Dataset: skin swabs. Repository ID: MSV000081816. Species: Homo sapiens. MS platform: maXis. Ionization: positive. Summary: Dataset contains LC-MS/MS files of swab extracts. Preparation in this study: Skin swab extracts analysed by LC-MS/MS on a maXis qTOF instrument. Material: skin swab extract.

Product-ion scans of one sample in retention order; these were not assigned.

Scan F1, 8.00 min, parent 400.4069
MZ = 382.4000,352.3920,364.3930,398.3465,353.3987,338.3834,133.0830,383.4019,83.0860,365.3173,384.3180,383.3416,109.0959,95.0883,285.1903,208.1241,380.3059,381.3167,242.1892,365.1896,275.2433,384.4092
Abund = 100,29,21,19,13,13,12,12,10,9,9,8,8,8,7,7,7,7,6,6,6,6

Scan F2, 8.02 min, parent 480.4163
MZ = 463.3976,464.4019,239.1478,133.0840,465.4112,89.0582,313.3053,97.0993,209.0552,358.3410,98.9866,91.0729,135.0986,122.0991,357.3339,98.1050,375.3370,99.1137,103.0734,177.1078,445.4188,314.3169
Abund = 100,58,16,8,7,5,3,3,3,3,3,2,2,2,2,2,2,2,2,2,2,2

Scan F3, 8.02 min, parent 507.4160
MZ = 162.9815,387.2346,239.1507,177.1101,133.0821,261.2138,467.2054,160.9720,205.1676,211.0413,221.1447,427.3271,115.9647,505.3709,313.3061,270.3108,367.7965,396.0101,237.1088,101.0564,89.0559,284.2614
Abund = 100,96,84,82,76,68,68,62,60,60,60,59,54,54,53,52,51,51,50,49,47,45

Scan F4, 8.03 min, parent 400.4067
MZ = 382.4035,398.3285,383.4076,352.3993,364.3931,398.3718,200.9885,338.3740,109.0984,353.4268,95.0807,360.9110,97.0968,380.4199,135.1179,384.3313,355.3119,296.2962,334.7976,165.0889,179.1389,229.1958
Abund = 100,97,43,20,13,8,8,7,7,7,6,6,6,6,5,5,5,5,5,5,5,5

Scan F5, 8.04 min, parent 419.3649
MZ = 419.3709,195.1218,133.0848,177.1101,89.0603,417.3328,313.3016,399.3237,375.3414,141.1574,226.2364,90.0640,361.2751,223.2541,207.2072,332.3130,196.1261,149.0191,285.2718,187.1154,176.9455,191.0949
Abund = 100,50,22,12,9,8,5,4,4,4,3,3,3,3,3,3,3,3,3,2,2,2

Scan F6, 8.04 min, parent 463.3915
MZ = 463.3975,420.3720,419.3716,461.3145,161.1295,96.0835,269.2888,101.0666,239.1406,421.2813,90.0613,249.8145,95.0832,337.2045,181.1246,143.1060,258.0783,397.3280,315.7865,196.9983,341.2556,398.3478
Abund = 100,50,40,31,29,26,24,20,20,19,19,19,18,18,17,16,16,15,15,13,12,12

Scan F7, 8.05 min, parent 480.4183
MZ = 463.3996,439.3147,398.3346,480.4147,465.4016,422.0399,478.3247,173.1503,397.3199,419.3597,443.3877,239.1481,307.1895,196.9948,247.1488,368.8070,143.1075,162.1181,308.8425,98.9828,285.2615,477.3492
Abund = 100,48,29,27,25,24,24,23,22,22,21,20,19,19,19,18,16,16,16,16,15,15

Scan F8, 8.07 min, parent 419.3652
MZ = 417.3381,381.3148,399.3274,95.0846,382.3197,419.3711,195.1224,400.3312,191.1060,339.2972,399.2931,107.0883,173.0788,375.3400,101.0599,129.0676,175.1092,259.1656,140.1539,97.0602,80.0460,179.1447
Abund = 100,27,18,16,14,13,13,10,9,9,9,7,6,6,6,6,6,5,5,5,5,5

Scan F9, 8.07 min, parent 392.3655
MZ = 375.3483,151.0946,383.1991,366.0336,351.7794,85.0991,184.0751,376.3812,313.3232,352.1574,359.1054,87.0427,214.0416,147.1096,389.2036,349.2144,372.4481,377.0491,390.2634
Abund = 100,83,37,30,29,28,28,27,26,26,26,22,22,20,16,10,10,10,5

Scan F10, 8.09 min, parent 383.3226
MZ = 383.3252,365.3181,157.0972,366.3176,213.1612,367.3294,185.1298,381.3269,295.2436,95.0827,145.0988,175.0544,198.1327,199.1476,99.0775,121.0879,168.1023,259.1871,110.0328,257.1943,259.2414,253.1923
Abund = 100,30,17,15,15,11,10,9,8,7,7,7,6,6,6,6,6,6,6,6,5,5

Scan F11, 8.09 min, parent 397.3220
MZ = 397.3257,382.4013,211.1461,381.3159,379.3172,200.2405,361.3228,170.9965,229.1226,352.3913,337.3072,268.0982,395.3300,338.3853,374.2026,175.0118,189.1604,395.2114
Abund = 100,15,11,9,7,5,5,5,5,4,4,4,3,3,3,3,2,2

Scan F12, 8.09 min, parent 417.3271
MZ = 400.3218,191.1041,174.0929,339.1582,149.0847,401.3073,241.2026,415.2523,382.3227,254.0811,373.2789,173.1137,307.2081,196.1418,381.3156,277.1592,397.3166,415.3242,259.1722,268.2605,399.3181,274.2856
Abund = 100,81,66,56,51,50,49,49,48,44,44,43,43,42,40,39,37,36,34,29,29,21

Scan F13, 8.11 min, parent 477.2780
MZ = 397.3273,398.3344,98.9838,399.3289,449.3775,375.3463,414.3097,161.1281,115.0742,475.3274,85.1011,135.1276,433.3629,103.0711,243.2110,277.2213,101.0576,399.3621,119.0785,213.1609,319.2583,397.4117
Abund = 100,27,3,3,2,1,1,1,1,1,1,1,1,1,1,1,1,1,1,1,1,1

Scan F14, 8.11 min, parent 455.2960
MZ = 375.3466,151.0959,376.3510,133.0847,89.0557,377.3530,152.0972,89.0818,453.3540,135.0889,234.1472,352.3630,107.0711,395.2006,137.1329,357.3533,181.0898,149.0975,159.1202,375.4164,229.2038,287.2059
Abund = 100,42,29,10,6,4,3,3,3,3,2,2,2,2,2,2,2,2,2,2,2,2

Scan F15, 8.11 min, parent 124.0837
MZ = 124.0855,123.0880,124.2719,123.2873
Abund = 100,28,5,5

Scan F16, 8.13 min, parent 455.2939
MZ = 375.3466,151.0955,376.3523,133.0852,377.3531,89.0594,107.0859,152.0979,231.0522,303.1977,187.0161,352.3597,128.1499,453.3512,452.3878,353.2855,127.1489,205.1549,134.0860,390.2247,453.2906,452.3583
Abund = 100,34,24,10,6,4,2,2,2,2,2,2,2,2,1,1,1,1,1,1,1,1

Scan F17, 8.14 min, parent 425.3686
MZ = 423.3428,407.3643,205.1932,123.1142,147.1219,283.2398,405.3425,95.0510,215.1792,95.0828,231.2056,171.1752,257.2242,397.3801,269.2252,137.1313,107.0836,138.1344,257.1176,221.1961,219.1767,289.2621
Abund = 100,29,25,24,24,21,20,19,19,18,17,16,16,16,15,15,15,14,14,14,14,14

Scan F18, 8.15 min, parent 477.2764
MZ = 397.3297,398.3318,399.3360,98.9822,135.1173,108.0890,226.8672
Abund = 100,22,3,2,1,1,1

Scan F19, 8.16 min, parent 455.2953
MZ = 375.3477,151.0980,376.3473,89.0589,152.1002,133.0874,377.3558,179.0926,313.3106,95.0876,383.2836,147.1216,327.1223,219.2094,435.3335,134.0816,243.2090,225.2507,249.1949,103.0840,185.1306,421.3433
Abund = 100,32,21,11,8,7,4,3,3,3,3,3,3,2,2,2,2,2,2,2,2,2

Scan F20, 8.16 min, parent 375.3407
MZ = 151.0981,89.0570,89.0441,133.0839,373.2573,373.1791,297.2762,368.3473,373.2138,151.1711
Abund = 100,26,22,11,10,10,9,9,8,3

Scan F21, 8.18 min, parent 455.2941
MZ = 375.3475,151.0953,376.3478,313.3047,133.0824,152.0951,109.0980,163.1106,421.4031,89.0613,99.1211,95.0845,254.2461,377.3419,153.0923,153.1650,117.0880,376.3979,375.2829,199.1058,305.2234,368.3047
Abund = 100,29,22,6,5,5,4,4,3,3,3,3,3,3,3,3,2,2,2,2,2,2

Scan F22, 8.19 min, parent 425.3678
MZ = 109.0996,205.1977,161.1304,219.2089,231.1753,408.3736,121.1025,257.1939,261.2590,177.1634,281.2335,193.1950,191.1718,423.3010,359.2083,231.2066,356.3004,217.1929,203.1818,189.1597,271.2063,175.1478
Abund = 100,78,76,74,50,45,44,39,31,30,30,29,28,27,27,27,27,26,26,25,25,23

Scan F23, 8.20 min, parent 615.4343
MZ = 612.4036,613.4339,133.0864,499.2793,244.1590,255.8346,609.4169,612.8898,470.2688,261.1202,596.5358,499.2632,535.2443,138.9260,579.4054,115.0764,601.5767,341.3281,406.2166,353.3508,101.0942,414.2669
Abund = 100,100,95,63,62,60,60,59,57,57,55,52,51,51,48,47,44,44,43,40,40,40

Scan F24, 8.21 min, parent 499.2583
MZ = 499.2620,419.3757,420.3806,497.3815,195.1196,177.1109,284.2616,135.1165,99.1186,178.1092,425.3713,475.3873,101.0561,313.3125,420.3125,355.1394,108.0706,188.1267,230.1395,273.1654,495.0811,496.3532
Abund = 100,20,9,4,4,3,2,2,2,2,2,2,2,2,2,2,2,2,2,2,2,2

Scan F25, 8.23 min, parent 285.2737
MZ = 83.0844,220.2180,93.0424,121.1071,240.2324
Abund = 100,86,76,62,60

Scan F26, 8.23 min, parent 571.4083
MZ = 319.2627,569.3917,261.2224,569.4577,568.3879,117.0885,127.1454,149.1003,568.8837,309.2383,156.1192,233.1786,569.5428,381.2563,319.2296,320.2672,499.3137,397.2605,283.2307,427.3013,433.8407,133.0765
Abund = 100,83,52,46,43,41,40,35,30,29,27,25,25,24,24,24,23,22,22,22,21,21

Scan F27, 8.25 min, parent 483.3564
MZ = 483.3601,481.3642,405.3505,83.0510,480.5409,97.1018,480.3570,159.1122,191.0691,445.2754,446.3112,244.8476,123.0440,440.1543,468.3463,125.1303,254.0479,342.9686,427.3213,481.4467,313.2217
Abund = 100,19,4,3,3,3,3,3,3,3,3,2,2,2,2,2,2,2,2,2,1

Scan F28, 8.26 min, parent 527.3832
MZ = 527.3880,524.8659,524.3644,442.3547,166.0866,509.4128,410.3170,507.4163,525.3871,131.1070,275.2263,338.2708,403.9239,233.0409,228.1210,466.3753,359.2972,254.2427,375.1702,482.4785,309.1984,510.4067
Abund = 100,89,87,52,28,25,23,22,22,21,21,21,20,18,17,17,16,16,15,15,14,14

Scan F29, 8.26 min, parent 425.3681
MZ = 423.3225,227.1938,350.8081,187.1500,159.1140,367.3335,275.2341,109.1016,284.2452,99.0528,324.3155,189.1648,407.3655,218.1951,203.1758,423.3616,303.3115,247.2339,165.1228,409.3854,147.1165,175.1470
Abund = 100,64,58,56,52,50,48,48,47,46,45,45,44,43,43,43,42,40,40,39,39,36

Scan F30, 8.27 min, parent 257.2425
MZ = 229.2181,230.2179,103.0750,248.2471,229.2538,133.0973,247.2309,211.2091,255.2413,227.1429,197.0943,125.0920
Abund = 100,25,16,16,13,11,10,9,8,8,5,2
